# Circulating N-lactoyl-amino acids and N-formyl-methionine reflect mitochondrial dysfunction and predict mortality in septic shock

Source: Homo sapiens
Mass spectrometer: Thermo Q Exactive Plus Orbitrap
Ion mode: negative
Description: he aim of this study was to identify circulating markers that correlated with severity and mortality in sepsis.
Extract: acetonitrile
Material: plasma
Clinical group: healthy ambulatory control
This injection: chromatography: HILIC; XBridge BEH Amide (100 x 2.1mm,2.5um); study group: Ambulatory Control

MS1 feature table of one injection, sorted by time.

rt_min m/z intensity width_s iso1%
1.93 187.061 2.8e4 7 -
1.95 254.982 6.6e5 8 7
1.95 179.035 1.7e5 20 -
1.95 584.357 1.0e5 17 -
1.95 96.970 4.9e4 13 -
1.95 121.041 4.4e4 10 -
1.95 176.072 3.5e4 15 -
1.95 83.036 3.3e4 10 -
1.97 116.929 1.5e5 18 -
1.97 200.129 8.5e4 18 -
1.97 392.289 6.5e4 24 -
1.97 171.056 6.4e4 34 -
1.97 451.307 5.3e4 26 -
1.97 151.046 4.9e4 13 -
1.97 604.327 3.6e4 10 -
1.97 222.023 3.3e4 10 -
1.97 217.145 3.0e4 8 -
1.97 190.051 3.0e4 14 -
1.97 311.223 2.9e4 17 -
1.99 103.004 2.1e5 13 -
1.99 331.130 1.2e5 33 19
1.99 172.958 1.1e5 15 -
1.99 115.036 1.1e5 13 -
1.99 127.076 1.0e5 19 -
1.99 147.045 9.2e4 24 -
1.99 186.077 8.7e4 18 -
1.99 197.043 8.3e4 17 -
1.99 361.104 8.2e4 11 -
1.99 582.340 8.0e4 16 -
1.99 160.040 7.7e4 14 -
1.99 114.999 7.2e4 13 -
1.99 218.082 7.2e4 11 -
1.99 136.991 7.0e4 12 -
1.99 165.019 5.7e4 22 -
1.99 610.373 5.5e4 16 39
1.99 205.062 5.2e4 10 -
1.99 175.098 4.3e4 7 -
1.99 220.062 3.7e4 17 -
1.99 271.094 3.4e4 10 -
1.99 634.373 3.3e4 7 -
1.99 187.051 3.1e4 18 -
1.99 182.032 3.1e4 10 -
1.99 239.092 2.9e4 16 -
1.99 433.236 2.8e4 13 -
2.01 152.043 7.2e5 23 8
2.01 198.114 7.3e4 31 -
2.01 142.087 7.0e4 20 -
2.01 108.054 6.2e4 20 -
2.01 233.043 5.4e4 20 -
2.01 111.045 4.5e4 51 -
2.01 191.032 3.5e4 6 -
2.01 115.046 3.5e4 8 -
2.01 225.113 3.3e4 25 -
2.01 163.051 2.9e4 8 -
2.01 435.252 2.8e4 12 -
2.03 173.045 3.0e5 12 -
2.03 412.985 5.8e4 5 -
2.03 219.051 3.3e4 8 -
2.03 263.150 3.2e4 8 -
2.05 207.066 1.7e5 23 -
2.05 410.987 5.0e4 6 -
2.05 291.010 4.8e4 18 -
2.05 293.008 3.9e4 18 -
2.07 233.067 2.3e5 12 11
2.07 254.970 6.7e4 10 -
2.07 167.851 3.7e4 22 -
2.07 416.022 3.1e4 30 -
2.09 885.550 1.8e5 11 49
2.09 80.919 1.1e5 16 -
2.09 222.765 5.6e4 19 -
2.09 104.026 4.8e4 93 -
2.09 375.605 4.5e4 12 -
2.09 192.944 3.9e4 19 -
2.09 243.766 3.7e4 14 -
2.09 216.051 3.0e4 6 -
2.09 80.909 2.9e4 8 -
2.11 449.045 2.7e5 11 22
2.11 391.286 1.9e5 26 -
2.11 71.014 1.7e5 59 -
2.11 214.018 1.1e5 18 -
2.11 602.263 9.2e4 14 31
2.11 443.028 9.0e4 16 -
2.11 252.972 7.4e4 11 -
2.11 139.040 7.1e4 20 -
2.11 220.894 6.9e4 12 -
2.11 461.082 5.1e4 10 -
2.11 194.013 4.7e4 18 -
2.11 322.103 4.6e4 11 -
2.11 600.089 4.5e4 13 -
2.11 622.251 4.2e4 13 -
2.11 414.058 4.1e4 14 -
2.11 371.116 3.9e4 11 -
2.11 857.519 3.9e4 6 -
2.13 451.043 5.1e5 11 19
2.13 115.004 4.7e5 13 5
2.13 184.823 4.6e5 12 -
2.13 151.051 3.5e5 4 -
2.13 598.252 2.4e5 14 34
2.13 337.004 2.0e5 13 13
2.13 162.841 1.7e5 11 -
